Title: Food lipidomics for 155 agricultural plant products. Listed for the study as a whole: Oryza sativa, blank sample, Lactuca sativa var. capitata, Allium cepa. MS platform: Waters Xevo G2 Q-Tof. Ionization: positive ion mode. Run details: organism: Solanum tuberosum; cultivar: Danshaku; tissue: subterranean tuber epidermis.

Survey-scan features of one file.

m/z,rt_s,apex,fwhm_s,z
538.384,196,5.4e2,2,-
774.552,196,4.3e2,2,-
450.356,197,6.6e2,2,-
256.214,197,4.5e2,2,-
613.394,197,4.5e2,3,-
695.537,197,3.0e2,3,-
693.505,198,6.0e2,2,-
666.494,198,5.5e2,2,-
613.379,198,3.6e2,4,-
197.002,198,3.3e2,3,-
634.509,198,2.4e2,4,-
279.165,198,4.0e2,3,-
170.131,198,7.1e2,7,-
636.467,198,5.0e2,2,-
147.927,198,3.8e2,2,-
207.161,198,3.5e2,4,-
139.148,198,3.4e2,2,-
156.140,198,3.1e2,2,-
768.552,198,3.0e2,2,-
756.547,198,2.7e2,5,-
170.127,198,4.3e2,8,-
188.959,199,6.6e2,1,-
652.465,199,4.5e2,5,-
190.962,199,4.1e2,4,-
151.122,199,3.4e2,1,-
611.415,199,5.9e2,5,-
791.554,199,4.5e2,2,-
413.263,199,2.9e2,6,-
612.432,200,6.0e2,2,-
581.442,200,4.7e2,5,-
774.568,201,7.2e2,5,-
251.128,201,5.1e2,8,-
829.551,201,4.3e2,5,-
589.445,201,3.6e2,5,-
282.274,201,3.2e2,4,-
772.537,202,6.0e2,4,-
604.457,202,3.7e2,4,-
914.773,202,2.7e2,5,-
800.582,202,2.7e2,6,-
149.027,203,1.0e3,6,-
608.493,203,5.5e2,6,-
599.489,203,5.4e2,5,-
615.394,203,5.3e2,4,-
559.473,203,5.1e2,5,-
199.168,203,4.1e2,6,-
798.570,204,9.1e2,8,-
392.276,204,6.7e2,5,-
171.145,204,3.8e2,6,-
782.567,204,2.9e2,6,-
149.931,205,6.8e2,7,-
169.135,205,6.6e2,3,-
584.420,205,4.9e2,3,-
622.509,205,3.0e2,5,-
566.386,206,3.5e2,4,-
636.509,206,3.2e2,5,-
338.287,206,4.5e2,4,-
799.570,207,6.0e2,2,-
209.084,208,4.4e2,2,-
371.321,208,3.4e2,4,-
427.357,208,5.5e2,2,-
777.497,208,5.2e2,3,-
207.165,208,5.0e2,2,-
690.498,208,2.8e2,2,-
488.405,208,2.6e2,5,-
552.423,208,6.7e2,2,-
686.521,208,6.1e2,3,-
414.433,208,3.9e2,3,-
392.288,209,8.3e2,7,-
190.957,209,5.9e2,2,-
301.218,209,2.9e2,4,-
188.959,209,8.1e2,2,-
386.285,209,3.9e2,2,-
429.368,209,8.0e2,3,1
601.434,209,7.1e2,2,-
190.960,209,6.5e2,10,-
183.150,209,2.9e2,8,-
279.167,209,2.5e2,9,-
597.481,210,4.7e2,3,-
774.572,210,4.4e2,7,-
543.408,210,3.8e2,4,-
421.330,211,7.6e2,5,-
853.556,212,7.2e2,5,-
764.513,212,6.6e2,6,-
796.540,212,4.4e2,7,-
615.485,212,4.3e2,8,-
714.514,212,3.1e2,11,1
753.533,214,6.3e2,7,-
768.523,214,3.7e2,7,-
830.549,214,2.8e2,7,-
450.365,216,7.1e2,8,-
776.562,216,3.7e2,8,-
721.541,216,3.0e2,7,-
877.574,216,6.4e2,2,-
694.522,216,2.8e2,9,-
663.481,217,6.8e2,4,-
722.516,217,5.7e2,6,-
930.604,217,3.2e2,3,-
680.511,217,2.6e2,5,-
125.105,218,4.1e2,5,-
683.530,218,3.8e2,4,-
800.497,218,7.3e2,5,-
741.490,218,4.4e2,9,-
767.484,218,4.0e2,3,-
279.159,218,3.9e2,21,-
566.417,219,9.2e2,7,-
745.499,219,9.2e2,10,-
149.022,219,6.1e2,19,-
142.125,219,4.0e2,3,-
698.473,220,7.8e2,3,-
147.932,222,9.9e2,17,-
568.426,222,6.8e2,7,-
566.379,222,5.6e2,10,-
183.147,222,4.0e2,8,-
597.497,223,5.8e2,7,-
802.599,223,2.9e2,15,-
800.576,225,5.0e2,9,-
615.477,225,4.6e2,9,-
171.151,227,6.3e2,27,-
776.525,227,4.2e2,14,-
760.492,229,8.9e2,7,-
149.929,229,5.3e2,18,-
802.528,231,8.4e2,12,-
728.544,234,7.2e2,9,-
729.568,234,4.3e2,6,-
177.055,236,7.9e2,19,-
170.136,236,7.5e2,8,-
445.119,236,6.6e2,6,-
717.576,236,5.6e2,12,-
800.522,237,4.8e2,16,-
760.544,239,9.0e2,11,-
573.499,239,8.0e2,10,-
1494.063,239,6.7e2,8,-
800.557,239,3.6e2,11,-
946.659,241,5.6e2,7,-
787.563,241,4.8e2,12,-
746.571,243,6.2e2,12,-
149.933,245,5.6e2,28,-
804.566,245,4.8e2,11,-
690.510,245,3.9e2,16,-
762.492,245,3.6e2,8,-
804.524,245,3.4e2,11,-
147.929,246,4.8e2,24,-
710.466,246,3.1e2,5,-
805.556,246,2.8e2,11,-
391.278,247,8.2e2,12,-
129.104,247,2.6e2,16,-
779.559,248,8.3e2,18,-
966.615,248,7.6e2,11,-
591.492,248,5.5e2,8,-
729.522,249,6.0e2,7,-
759.370,249,3.6e2,12,-
207.159,249,2.7e2,12,-
738.506,253,7.1e2,11,-
184.072,253,5.9e2,11,-
149.935,253,5.7e2,10,-
758.249,253,3.3e2,10,-
1500.120,255,9.3e2,7,1
758.768,255,6.8e2,9,-
1543.163,255,5.7e2,10,-
573.487,257,3.4e2,12,-
747.558,258,4.6e2,12,-
759.674,259,2.6e2,7,-
712.472,261,7.7e2,33,-
171.148,261,6.9e2,12,-
843.673,261,3.5e2,12,-
806.564,262,9.8e2,12,1
688.480,262,7.6e2,14,-
429.373,262,7.2e2,16,-
715.517,262,6.6e2,15,-
784.433,262,4.4e2,8,-
770.578,264,8.0e2,5,-
618.509,264,6.2e2,7,-
814.627,264,3.8e2,10,-
163.078,265,3.6e2,10,-
155.119,265,2.8e2,18,-
715.499,266,6.3e2,10,-
139.123,266,4.9e2,7,-
128.108,266,3.2e2,14,-
170.130,268,8.5e2,27,-
932.615,268,4.5e2,4,-
151.126,268,4.0e2,20,-
179.070,269,4.2e2,6,-
619.533,269,4.0e2,12,-
171.152,270,6.0e2,12,-
815.571,270,3.3e2,4,-
602.465,270,3.0e2,8,-
604.526,271,4.3e2,10,-
720.543,271,2.5e2,11,-
838.552,272,5.1e2,12,-
604.485,272,2.5e2,6,-
147.932,273,6.6e2,26,-
662.553,273,5.1e2,11,-
392.286,273,4.3e2,9,-
721.387,273,4.2e2,9,-
659.532,275,8.8e2,9,-
594.508,275,8.5e2,6,-
748.598,275,7.6e2,8,-
715.507,275,6.8e2,19,-
190.956,277,5.7e2,7,-
149.935,277,4.8e2,13,-
775.595,277,3.9e2,15,-
582.511,277,3.3e2,9,-
129.103,278,3.0e2,13,-
575.494,278,2.8e2,10,-
621.519,278,2.4e2,13,-
190.962,279,5.4e2,9,-
808.580,281,8.0e2,13,1
604.498,281,4.6e2,4,-
171.142,281,2.9e2,13,-
488.382,281,2.6e2,12,-
659.538,282,4.3e2,8,-
149.932,284,9.6e2,6,-
842.594,284,7.3e2,6,-
772.597,284,6.4e2,6,-
169.133,284,5.4e2,15,-
661.527,284,5.0e2,7,-
645.505,284,4.7e2,4,-
183.149,284,2.6e2,45,-
689.503,284,2.5e2,9,-
800.606,285,5.3e2,2,-
697.477,285,5.2e2,32,-
719.462,285,2.8e2,3,-
688.494,285,7.0e2,21,-
713.500,285,6.1e2,4,-
207.163,285,3.8e2,5,-
575.513,285,3.8e2,8,-
779.532,285,2.9e2,14,-
830.591,286,7.6e2,8,-
771.592,287,6.0e2,6,-
171.145,287,4.0e2,5,-
724.590,287,3.8e2,5,-
615.489,287,3.7e2,5,-
778.507,287,3.0e2,5,-
313.279,288,8.1e2,8,-
629.454,288,6.5e2,5,-
761.605,288,5.6e2,8,-
802.644,288,4.5e2,6,-
662.570,289,8.5e2,11,-
147.937,289,3.1e2,8,-
675.577,290,9.1e2,8,-
817.656,290,8.2e2,6,-
429.371,290,6.9e2,9,-
690.579,290,4.4e2,7,-
717.520,290,2.5e2,14,-
678.566,291,6.9e2,7,-
170.133,291,5.7e2,6,-
637.563,291,5.7e2,6,-
623.524,291,3.6e2,7,-
706.567,291,3.6e2,3,-
596.536,291,3.6e2,8,-
675.557,292,9.6e2,5,-
704.573,292,7.3e2,7,-
990.733,292,6.3e2,7,-
629.511,292,5.8e2,5,-
774.596,292,5.5e2,3,1
996.658,292,5.0e2,4,-
631.531,292,4.9e2,6,-
660.536,292,4.3e2,6,-
723.410,292,3.2e2,6,-
840.640,292,2.4e2,5,-
171.138,292,5.8e2,5,-
190.958,292,5.5e2,7,-
659.529,292,3.7e2,5,-
163.080,292,2.7e2,5,-
619.507,293,7.5e2,10,-
716.516,293,5.7e2,13,-
713.484,293,4.4e2,6,-
773.563,294,4.2e2,8,-
139.121,294,2.5e2,11,-
147.043,295,9.7e2,4,-
655.532,295,6.1e2,5,-
661.545,295,4.9e2,3,-
183.151,295,4.3e2,4,-
1260.000,295,3.0e2,3,-
430.376,295,7.3e2,5,-
622.517,295,6.4e2,4,-
1263.986,295,5.7e2,3,-
689.486,295,5.5e2,11,-
534.444,295,5.1e2,3,-
520.445,295,4.9e2,5,-
548.463,295,4.7e2,4,-
392.290,295,4.6e2,5,-
602.498,295,3.8e2,5,-
708.593,295,3.8e2,5,-
696.567,295,2.6e2,5,-
677.595,296,8.9e2,2,-
680.560,296,8.7e2,5,-
151.126,296,4.1e2,4,-
520.430,296,8.7e2,2,-
857.602,296,8.1e2,4,-
188.961,296,5.3e2,4,-
392.285,296,5.0e2,6,-
802.608,296,3.6e2,14,-
814.558,296,3.5e2,6,-
597.487,296,3.5e2,6,-
610.176,297,8.3e2,2,-
171.150,297,6.8e2,11,-
167.035,297,5.7e2,5,-
763.601,297,4.6e2,3,-
562.488,297,3.8e2,3,-
799.639,297,3.7e2,4,-
659.453,297,3.5e2,4,-
207.160,297,3.3e2,5,-
820.613,297,2.6e2,5,-
147.931,297,8.0e2,3,-
781.555,297,7.1e2,14,-
169.133,297,6.6e2,4,-
190.962,297,6.4e2,4,-
612.187,297,3.5e2,5,-
866.577,297,2.6e2,5,-
783.574,297,8.8e2,15,-
856.611,297,8.1e2,5,-
149.024,297,6.1e2,14,-
798.607,297,4.5e2,3,-
716.509,297,3.7e2,6,-
602.477,297,3.6e2,5,-
660.553,297,3.4e2,3,-
620.539,297,3.0e2,4,-
856.595,298,9.9e2,8,-
691.633,298,4.8e2,5,1
715.506,298,4.7e2,4,-
816.580,298,4.0e2,4,-
695.460,299,5.8e2,11,1
772.564,299,4.9e2,3,-
618.563,299,4.8e2,4,-
763.573,299,3.6e2,4,-
713.507,299,3.6e2,3,-
717.522,299,3.4e2,3,-
677.616,299,6.4e2,5,-
191.109,299,5.4e2,4,-
716.523,299,4.3e2,6,-
1090.018,299,3.9e2,3,-
567.495,299,3.4e2,3,-
820.642,299,2.8e2,3,-
131.050,300,9.5e2,5,-
999.726,300,4.0e2,3,-
816.568,300,2.8e2,3,-
762.568,300,2.5e2,9,-
617.564,300,7.1e2,4,-
169.138,300,6.1e2,6,-
757.543,300,5.4e2,9,-
427.384,300,4.3e2,7,-
155.117,300,3.5e2,3,-
622.535,301,3.6e2,7,-
139.123,301,3.2e2,7,-
794.550,302,5.0e2,7,-
846.596,302,3.4e2,10,-
597.481,302,3.2e2,7,-
831.674,303,8.9e2,5,-
694.483,303,8.2e2,6,-
736.491,303,5.0e2,8,-
1016.722,303,4.2e2,7,-
757.558,304,6.6e2,7,-
1344.922,304,4.5e2,4,-
593.506,305,9.6e2,5,1
751.522,305,8.5e2,3,-
170.127,305,7.6e2,7,-
625.556,305,5.7e2,7,-
169.131,305,5.6e2,8,-
794.566,305,4.6e2,6,-
171.142,305,4.2e2,10,-
737.493,305,3.8e2,6,-
692.523,305,3.5e2,7,-
666.550,305,2.8e2,8,-
712.480,306,6.4e2,6,-
207.163,306,5.1e2,5,-
632.472,306,3.0e2,7,-
795.551,306,2.9e2,5,-
836.608,306,2.8e2,8,-
337.266,307,7.7e2,7,-
827.628,307,6.7e2,5,-
760.582,307,5.6e2,11,-
151.118,307,4.6e2,4,-
544.515,307,4.1e2,3,-
826.595,307,3.8e2,3,-
599.506,307,2.5e2,5,-
816.619,307,9.0e2,4,-
639.563,307,5.1e2,3,-
391.271,307,5.1e2,7,-
712.491,307,9.6e2,5,-
780.534,307,7.8e2,3,1
391.290,307,5.8e2,6,-
679.563,307,4.3e2,4,-
697.462,307,3.8e2,6,-
666.561,307,3.7e2,4,-
726.623,307,2.8e2,7,-
817.655,307,2.7e2,5,-
701.422,307,2.4e2,4,-
619.493,308,8.9e2,5,1
680.583,308,8.4e2,6,-
169.136,308,8.2e2,5,-
637.572,308,5.0e2,2,-
715.514,308,4.7e2,4,-
128.107,308,3.9e2,14,-
763.593,308,3.0e2,4,-
712.680,308,4.3e2,4,-
1001.754,308,2.6e2,4,-
678.602,309,6.4e2,3,-
760.571,309,5.2e2,10,-
789.627,309,4.7e2,4,-
